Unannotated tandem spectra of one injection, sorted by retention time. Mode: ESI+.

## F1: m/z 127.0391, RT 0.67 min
+++ (above 33% of base peak): 84.9604 127.0391 | ++ (8-33%): 102.9675 | + (below 8%): 81.0356 84.8989 99.0047 102.0150 119.0020 120.9842

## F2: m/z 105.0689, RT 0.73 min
+++ (above 33% of base peak): 105.0707 | ++ (8-33%): 79.0552 80.9929 | + (below 8%): 95.0521

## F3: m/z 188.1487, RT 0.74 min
+++ (above 33% of base peak): 114.0909 128.1070 145.1342 188.1485 | ++ (8-33%): 86.0957 131.1173 145.9286 146.1403 169.1336 181.9478

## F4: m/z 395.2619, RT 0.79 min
+++ (above 33% of base peak): 209.1275 | ++ (8-33%): 210.1316 393.2243 | + (below 8%): 137.0532 179.0436 197.0096 202.7874 210.0126 303.1925 309.1844

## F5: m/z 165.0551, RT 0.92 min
+++ (above 33% of base peak): 123.0422 | ++ (8-33%): 84.9564 95.0813 119.0514 120.0793 165.0571 | + (below 8%): 109.0131 137.0540 140.0309 147.0462

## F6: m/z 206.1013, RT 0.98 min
+++ (above 33% of base peak): 146.0606 188.0719 | ++ (8-33%): 118.0649 159.0903 | + (below 8%): 130.0676 132.0803 142.0647 144.0789 170.0612 189.0758

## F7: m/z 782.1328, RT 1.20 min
+++ (above 33% of base peak): 144.0813 161.1092 | ++ (8-33%): 145.0847 162.1150 487.9712 539.4371 540.0073 588.6710 622.0214 652.4772

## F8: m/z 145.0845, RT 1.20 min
+++ (above 33% of base peak): 84.9569 108.8746 115.0530 117.0195 122.0188 128.0150 143.0775 145.0827 | ++ (8-33%): 116.9703 118.0625

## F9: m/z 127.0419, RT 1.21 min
+++ (above 33% of base peak): 84.9591 127.0388 | ++ (8-33%): 98.0201 99.0438 | + (below 8%): 81.0314 85.0503 103.0403 109.0217 121.0014

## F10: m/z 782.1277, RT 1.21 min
+++ (above 33% of base peak): 144.0798 161.1082 | ++ (8-33%): 145.0845 162.1112 622.0308 | + (below 8%): 163.1147 484.7504 551.9515 558.5729 641.3141

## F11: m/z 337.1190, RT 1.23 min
+++ (above 33% of base peak): 100.0750 107.0613 130.0654 131.0682 134.9670 204.8861 232.9340 291.1227 312.9841 331.2173

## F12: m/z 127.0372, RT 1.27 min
+++ (above 33% of base peak): 84.9592 127.0405 | ++ (8-33%): 102.9701 | + (below 8%): 79.0222 84.0434 97.0296 100.0755 107.0189 109.0325 120.9606

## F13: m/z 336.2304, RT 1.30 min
+++ (above 33% of base peak): 119.0995 123.1140 149.0636 206.1210 220.1351 256.9150 276.9366 291.9507 306.1524 327.2429

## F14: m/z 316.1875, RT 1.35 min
+++ (above 33% of base peak): 149.0598 | ++ (8-33%): 157.0967 197.9209 266.1212 | + (below 8%): 114.0967 170.9326 186.9854 201.1261 229.1527 311.8619

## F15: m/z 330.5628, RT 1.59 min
+++ (above 33% of base peak): 162.0550 190.0484 208.0599 282.0282 | ++ (8-33%): 220.0303 238.0369 254.0397 256.0502 282.0603 283.0300

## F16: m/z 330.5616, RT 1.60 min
+++ (above 33% of base peak): 162.0552 190.0513 264.0201 282.0307 | ++ (8-33%): 149.0625 208.0647 210.0436 238.0376 256.0510 300.0408

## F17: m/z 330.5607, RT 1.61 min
+++ (above 33% of base peak): 162.0547 190.0535 208.0600 282.0277 | ++ (8-33%): 202.0158 229.1510 238.0404 256.0470 264.0246 305.0453

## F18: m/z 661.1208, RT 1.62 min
+++ (above 33% of base peak): 282.0279 453.0580 454.0673 471.0705 | ++ (8-33%): 208.0626 246.0078 252.0228 256.0468 264.0211 283.0381

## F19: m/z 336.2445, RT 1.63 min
+++ (above 33% of base peak): 206.1182 | ++ (8-33%): 207.1206 | + (below 8%): 100.0750 107.0523 114.0916 149.0605 171.1500 188.1773 318.2135 319.2003

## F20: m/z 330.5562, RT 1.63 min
+++ (above 33% of base peak): 162.0560 256.0483 282.0316 | ++ (8-33%): 149.0621 190.0520 202.0197 208.0634 229.1495 264.0206 300.0381

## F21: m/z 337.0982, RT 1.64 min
+++ (above 33% of base peak): 206.1184 | ++ (8-33%): 207.1219 | + (below 8%): 107.0497 114.0937 149.0614 166.0934 171.1516 188.1778 273.0230 282.0279

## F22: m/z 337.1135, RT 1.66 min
+++ (above 33% of base peak): 206.1191 | ++ (8-33%): 149.0582 207.1230 | + (below 8%): 114.0910 171.1440 277.1915 313.0100 319.2001 323.3915 331.2139

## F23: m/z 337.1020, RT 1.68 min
+++ (above 33% of base peak): 206.1171 | ++ (8-33%): 114.0888 207.1197 | + (below 8%): 107.0474 171.1567 247.0113 264.0345 282.0285 300.0712 308.0110

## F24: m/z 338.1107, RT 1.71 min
+++ (above 33% of base peak): 130.0627 206.1190 336.2298 338.1118 | ++ (8-33%): 173.0980 193.0024 209.7835 256.8831 294.1656 336.1921

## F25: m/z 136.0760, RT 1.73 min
+++ (above 33% of base peak): 136.0759 | ++ (8-33%): 105.0320 | + (below 8%): 106.0360 107.0134

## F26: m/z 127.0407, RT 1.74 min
+++ (above 33% of base peak): 84.9591 127.0396 | ++ (8-33%): 102.9697 116.9794 117.9581 | + (below 8%): 82.0265 85.0373

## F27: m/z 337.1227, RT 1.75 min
+++ (above 33% of base peak): 90.0621 206.1172 235.0867 266.9677 272.0080 295.0096 310.9738 313.9742 330.7841 335.1541

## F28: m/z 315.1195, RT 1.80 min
+++ (above 33% of base peak): 149.0598 | ++ (8-33%): 88.0408 105.0326 155.9946 171.1515 178.0008 182.1114 201.1247 304.1803 305.2157

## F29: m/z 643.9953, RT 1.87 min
+++ (above 33% of base peak): 228.9139 282.8911 355.4176 377.9906 435.0562 482.9200 484.5084 525.9858 546.2734 637.1973

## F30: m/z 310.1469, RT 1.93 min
+++ (above 33% of base peak): 310.1508 | ++ (8-33%): 146.0276 160.9898 197.9628 209.1227 239.9993 242.0185 257.0365 266.2108 304.0156

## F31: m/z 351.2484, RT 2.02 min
+++ (above 33% of base peak): 206.1177 | ++ (8-33%): 128.1049 351.2486 | + (below 8%): 194.9917 202.1895 207.1214 208.1276 217.1319 224.7717 349.2728

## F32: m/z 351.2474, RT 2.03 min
+++ (above 33% of base peak): 206.1185 351.2486 | ++ (8-33%): 128.1072 207.1207 | + (below 8%): 107.0501 149.0595 202.1937 332.2294 333.2175 343.6646

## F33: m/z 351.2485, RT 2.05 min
+++ (above 33% of base peak): 206.1181 351.2473 | ++ (8-33%): 207.1223 | + (below 8%): 107.0488 128.1085 149.0587 173.1301 203.1983 208.1281 333.2197

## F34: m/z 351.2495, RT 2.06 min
+++ (above 33% of base peak): 206.1181 351.2485 | ++ (8-33%): 207.1222 | + (below 8%): 107.0512 128.1103 149.0591 173.1269 202.1889 206.0850 208.1269

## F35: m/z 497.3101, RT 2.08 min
+++ (above 33% of base peak): 497.3125 | ++ (8-33%): 204.0803 303.0466 317.0560 325.9607 326.9789 339.7096 377.2600 384.0817 429.0110

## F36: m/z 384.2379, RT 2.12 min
+++ (above 33% of base peak): 86.0953 157.1369 185.1291 245.1691 341.2210 | ++ (8-33%): 120.0326 147.1127 182.0841 244.1615 286.1730

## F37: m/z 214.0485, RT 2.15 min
+++ (above 33% of base peak): 214.0486 | ++ (8-33%): 144.0044 | + (below 8%): 97.8616 125.9819 144.9942 145.1401 162.0104 170.0596 174.9574 191.1115

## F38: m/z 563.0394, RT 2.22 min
+++ (above 33% of base peak): 293.0149 | ++ (8-33%): 295.0046 363.0151 439.1916 561.2797 | + (below 8%): 243.2795 271.0375 272.0315 321.0591 427.7020

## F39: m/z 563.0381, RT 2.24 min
+++ (above 33% of base peak): 293.0151 | ++ (8-33%): 294.0176 295.0127 311.0276 | + (below 8%): 156.0068 210.1346 271.0343 293.9854 297.0311 553.9819

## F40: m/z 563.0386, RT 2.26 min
+++ (above 33% of base peak): 293.0150 294.0195 | ++ (8-33%): 136.0749 271.0339 318.0845 345.0074 428.2912 491.2031 560.7874 561.3634

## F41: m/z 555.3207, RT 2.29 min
+++ (above 33% of base peak): 555.3179 | ++ (8-33%): 260.0893 373.0198 373.1733 421.2119 422.4810 423.9338 537.3139 538.3074 539.3091

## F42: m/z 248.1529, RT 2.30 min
+++ (above 33% of base peak): 225.0921 248.1523 | ++ (8-33%): 84.0797 91.0505 119.0469 155.1185 226.0632 226.0912 229.2035 230.2070

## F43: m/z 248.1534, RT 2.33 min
+++ (above 33% of base peak): 225.0908 229.2021 248.1534 | ++ (8-33%): 112.1119 119.0481 120.0551 131.0462 155.1186 226.0962 227.1463

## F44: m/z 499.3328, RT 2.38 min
+++ (above 33% of base peak): 496.2998 | ++ (8-33%): 226.0972 422.2193 497.3038 | + (below 8%): 225.0937 453.2565 467.2707 468.2798 479.2727 499.3266

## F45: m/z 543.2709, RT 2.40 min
+++ (above 33% of base peak): 279.1348 | ++ (8-33%): 141.1010 279.0923 280.1293 355.9386 440.7447 494.4188 511.7546 540.2206 540.2787

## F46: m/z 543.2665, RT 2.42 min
+++ (above 33% of base peak): 279.1342 | ++ (8-33%): 110.0745 213.0840 323.1629 324.1334 337.1192 402.6832 415.8969 442.1194 501.2039

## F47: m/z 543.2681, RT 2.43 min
+++ (above 33% of base peak): 279.1355 | ++ (8-33%): 106.0544 196.1444 273.0450 280.1374 337.1107 452.7292 523.2801 541.2224 541.2814

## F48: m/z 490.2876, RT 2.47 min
+++ (above 33% of base peak): 86.0976 155.1157 215.1428 223.0809 242.1518 276.1554 302.1269 331.2242 389.0475 490.2813

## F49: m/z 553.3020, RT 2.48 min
+++ (above 33% of base peak): 553.2975 | ++ (8-33%): 100.0770 101.0805 267.0635 | + (below 8%): 145.0625 356.9046 373.9687 400.7872 454.2340 478.2350

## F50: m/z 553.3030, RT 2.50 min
+++ (above 33% of base peak): 553.2997 | ++ (8-33%): 129.1043 166.0854 261.9724 267.0627 274.0324 340.6987 343.2105 437.2086 475.4193

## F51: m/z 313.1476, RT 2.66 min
+++ (above 33% of base peak): 120.0815 149.0603 313.1439 | ++ (8-33%): 86.0992 185.0261 193.0124 212.0593 226.9377 229.0381 311.2498

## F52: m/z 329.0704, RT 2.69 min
+++ (above 33% of base peak): 329.0699 | ++ (8-33%): 86.0938 211.0309 229.0411 252.1520 297.3148 309.0244 312.0775 327.0318 327.1434

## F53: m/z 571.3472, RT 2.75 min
+++ (above 33% of base peak): 569.3173 | ++ (8-33%): 75.0473 187.1055 206.1203 258.1201 380.8342 383.2672 412.1289 503.9268 554.3122

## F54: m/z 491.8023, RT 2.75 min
+++ (above 33% of base peak): 167.0885 173.1281 201.1253 216.0938 226.1192 244.0854 245.0967 379.1559 458.2709 483.2981

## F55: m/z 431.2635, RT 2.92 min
+++ (above 33% of base peak): 307.1915 431.2641 | ++ (8-33%): 120.0806 159.1026 253.1537 288.1082 308.1879 382.0385 414.1899 415.2070

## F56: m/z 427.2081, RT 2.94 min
+++ (above 33% of base peak): 303.1339 427.2085 | ++ (8-33%): 139.0621 287.1145 304.1350 | + (below 8%): 140.0695 180.1049 244.0915 286.1254 305.1510

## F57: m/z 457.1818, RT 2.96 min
+++ (above 33% of base peak): 332.0995 333.0975 | ++ (8-33%): 136.0774 147.1143 164.0688 228.0767 314.0904 328.2293 360.4440 457.1769

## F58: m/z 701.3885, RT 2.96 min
+++ (above 33% of base peak): 701.3865 | ++ (8-33%): 239.0673 325.9221 409.0790 423.0702 424.4331 529.2584 602.2205 643.9989 699.3425

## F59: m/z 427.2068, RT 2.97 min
+++ (above 33% of base peak): 303.1316 427.2092 | ++ (8-33%): 139.0607 297.0795 304.1388 | + (below 8%): 179.9802 225.0975 244.0843 303.1702 425.2024

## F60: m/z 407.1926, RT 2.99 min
+++ (above 33% of base peak): 407.1903 | ++ (8-33%): 167.0739 231.0764 326.6837 337.1946 337.4088 353.1167 377.1487 386.1293 405.2150

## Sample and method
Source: Homo sapiens
Instrument: impact
This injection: clinical group: healthy; method: C18 reverse phase, ESI positive, Maxis Impact HD; extract: ethanol-water (9:1); material: feces; time: day 6
Study: Malawi Legume Study
Repository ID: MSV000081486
